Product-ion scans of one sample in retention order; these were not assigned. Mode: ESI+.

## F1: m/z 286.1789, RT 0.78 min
short (below 10%): [86.090, 128.085, 143.115, 171.111, 230.156, 240.172, 269.153]
medium (10-50%): [116.067, 156.082, 286.178]
tall (above 50% of base peak): [127.083, 155.080, 229.157]

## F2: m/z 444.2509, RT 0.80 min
short (below 10%): [86.090, 130.047, 173.127, 227.105, 230.115]
medium (10-50%): [147.074, 245.133]
tall (above 50% of base peak): [244.131]

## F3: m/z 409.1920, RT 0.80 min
short (below 10%): [132.077, 143.070, 144.078, 147.061, 159.090, 170.058, 206.100]
medium (10-50%): [118.061, 146.058, 189.073]
tall (above 50% of base peak): [188.070, 205.097]

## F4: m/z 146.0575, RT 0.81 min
short (below 10%): [117.053, 119.065]
medium (10-50%): [91.047]
tall (above 50% of base peak): [118.061, 146.058]

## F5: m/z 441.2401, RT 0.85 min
short (below 10%): [86.090, 116.066, 130.047, 173.127, 230.115, 245.119, 327.175]
medium (10-50%): [147.074, 169.132, 197.129, 227.104, 326.174, 441.242]
tall (above 50% of base peak): [244.131]

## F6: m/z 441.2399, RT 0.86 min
short (below 10%): [86.090, 116.066, 130.046, 173.127, 230.115, 245.121, 327.180]
medium (10-50%): [147.072, 169.132, 197.128, 227.103, 326.175, 441.239]
tall (above 50% of base peak): [244.131]

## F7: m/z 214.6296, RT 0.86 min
short (below 10%): [101.064, 103.050, 146.055, 181.093, 189.074]
medium (10-50%): [85.042, 86.091, 115.082, 128.093, 157.131, 166.122, 185.128]
tall (above 50% of base peak): [84.038, 130.045]

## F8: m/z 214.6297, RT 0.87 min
short (below 10%): [110.067, 116.067, 131.051, 188.063, 195.076, 211.138]
medium (10-50%): [84.073, 86.091, 115.082, 147.073, 157.132, 185.129]
tall (above 50% of base peak): [84.039, 130.047]

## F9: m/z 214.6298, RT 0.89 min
short (below 10%): [84.077, 128.095, 129.061, 131.048, 159.089, 181.095, 210.067]
medium (10-50%): [86.089, 115.082, 157.130, 185.129, 191.113]
tall (above 50% of base peak): [84.037, 130.047]

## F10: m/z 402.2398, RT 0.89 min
short (below 10%): [215.102]
medium (10-50%): [129.100, 157.096, 225.160, 242.189, 289.152, 385.213, 400.241]
tall (above 50% of base peak): [86.089, 133.058, 171.111, 232.131, 270.184, 402.239]

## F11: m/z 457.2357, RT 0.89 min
short (below 10%): [147.071, 230.123]
medium (10-50%): [84.038, 86.090, 116.067, 118.082, 183.113, 211.108, 228.134, 230.158, 231.171, 244.130]
tall (above 50% of base peak): [229.120, 229.156]

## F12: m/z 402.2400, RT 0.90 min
short (below 10%): [215.103, 271.187]
medium (10-50%): [86.090, 129.099, 157.095, 225.161, 242.187, 289.154, 385.212, 402.240]
tall (above 50% of base peak): [133.058, 171.111, 232.131, 270.182]

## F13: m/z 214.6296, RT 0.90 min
short (below 10%): [128.098, 130.080, 173.092, 187.123]
medium (10-50%): [84.074, 86.088, 110.065, 115.081, 131.049, 157.130, 184.110, 185.128]
tall (above 50% of base peak): [84.038, 130.046]

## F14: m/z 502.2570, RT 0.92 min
short (below 10%): [84.075, 86.090, 188.110, 199.072, 226.120, 286.178, 301.153, 316.153, 331.166, 344.189, 500.279]
medium (10-50%): [217.080, 298.140]
tall (above 50% of base peak): [187.108]

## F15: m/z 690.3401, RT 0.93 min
medium (10-50%): [86.090, 187.107, 197.128, 217.081, 227.065, 244.094, 262.102, 312.161, 330.169, 402.240, 429.239, 558.285, 588.257]
tall (above 50% of base peak): [690.340]

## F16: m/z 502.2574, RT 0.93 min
short (below 10%): [86.090, 126.052, 129.099, 188.109, 217.083, 226.120, 244.131, 286.179, 301.154, 331.166]
medium (10-50%): [298.144, 344.187, 500.284]
tall (above 50% of base peak): [187.107]

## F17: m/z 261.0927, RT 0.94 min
medium (10-50%): [104.047, 130.044, 132.099, 133.028, 157.132, 168.082, 213.088, 244.122, 244.165, 261.094]
tall (above 50% of base peak): [84.038, 86.090, 150.055, 167.081]

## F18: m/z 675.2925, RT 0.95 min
short (below 10%): [157.094, 181.059, 185.092, 199.072, 217.082, 227.066, 244.131, 245.078, 344.149, 414.239]
medium (10-50%): [235.094, 333.152, 675.291]
tall (above 50% of base peak): [332.150]

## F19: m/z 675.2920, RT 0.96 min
short (below 10%): [157.095, 185.091, 199.071, 217.083, 227.067, 245.079, 344.150, 414.241, 431.219]
medium (10-50%): [235.094, 244.132, 333.153, 675.292]
tall (above 50% of base peak): [332.149]

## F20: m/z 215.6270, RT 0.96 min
medium (10-50%): [85.077, 98.056, 129.099, 131.068, 146.055, 159.088, 170.060, 173.090, 184.109, 187.083, 209.131]
tall (above 50% of base peak): [84.075, 130.062, 188.069]

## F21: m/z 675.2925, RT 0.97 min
short (below 10%): [157.095, 181.061, 185.092, 199.072, 217.083, 227.068, 235.094, 344.151, 414.240]
medium (10-50%): [244.131, 245.078, 333.153, 675.292]
tall (above 50% of base peak): [332.149]

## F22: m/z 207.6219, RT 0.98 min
short (below 10%): [85.040, 131.049, 143.066, 146.055]
medium (10-50%): [101.065, 115.082, 116.084, 147.067, 171.111, 189.073]
tall (above 50% of base peak): [84.038, 86.090, 130.047, 143.116]

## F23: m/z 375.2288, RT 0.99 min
medium (10-50%): [116.066, 129.099, 136.073, 157.096, 199.181, 262.140, 270.183, 279.137, 375.227]
tall (above 50% of base peak): [86.090, 171.112, 205.119, 233.130, 261.127]

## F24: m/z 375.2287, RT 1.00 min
medium (10-50%): [86.090, 116.067, 129.099, 136.073, 157.096, 171.113, 205.119, 234.133, 262.139, 270.184, 279.136, 375.229]
tall (above 50% of base peak): [233.130, 261.126]

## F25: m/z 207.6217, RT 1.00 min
short (below 10%): [85.041, 87.094, 101.065, 102.050, 119.063, 121.087, 166.121, 171.114, 189.076]
medium (10-50%): [86.090, 115.081, 143.114]
tall (above 50% of base peak): [84.038, 130.046]

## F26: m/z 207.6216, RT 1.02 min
short (below 10%): [101.066, 102.048, 131.046, 133.078, 171.113]
medium (10-50%): [86.089, 115.083, 121.087, 141.099, 143.116, 147.074, 189.076]
tall (above 50% of base peak): [84.038, 130.046]

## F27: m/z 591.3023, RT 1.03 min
short (below 10%): [129.100, 185.092, 244.131, 251.153, 333.152, 361.204, 424.723, 474.257, 517.776]
medium (10-50%): [110.067, 178.133, 223.156, 332.149]
tall (above 50% of base peak): [591.302]

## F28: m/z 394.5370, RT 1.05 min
medium (10-50%): [84.074, 86.091, 102.050, 129.098, 178.133, 235.095, 251.152, 361.202, 376.197]
tall (above 50% of base peak): [84.038, 110.067, 130.047, 148.058, 223.157]

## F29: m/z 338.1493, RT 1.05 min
medium (10-50%): [116.067, 157.094, 181.060, 185.090, 199.073, 217.084, 227.067, 235.096, 320.139]
tall (above 50% of base peak): [84.038, 102.049, 130.046, 148.058, 245.080]

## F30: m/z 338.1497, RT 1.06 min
short (below 10%): [110.066]
medium (10-50%): [136.072, 180.076, 181.061, 187.107, 199.072, 217.082, 227.067, 326.140]
tall (above 50% of base peak): [84.038, 102.049, 130.048, 148.058, 245.077]

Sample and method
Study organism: Homo sapiens
Instrument: maXis
Sample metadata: extract: SPE, 100% methanol elution; method: C18 reverse phase, positive ESI, maXis Impact HD; material: culture supernatant; setting: aerobic; strain: Staphylococcus epidermidis NIHLM001; medium: tryptic soy broth
Study: HMP cultures full set
MassIVE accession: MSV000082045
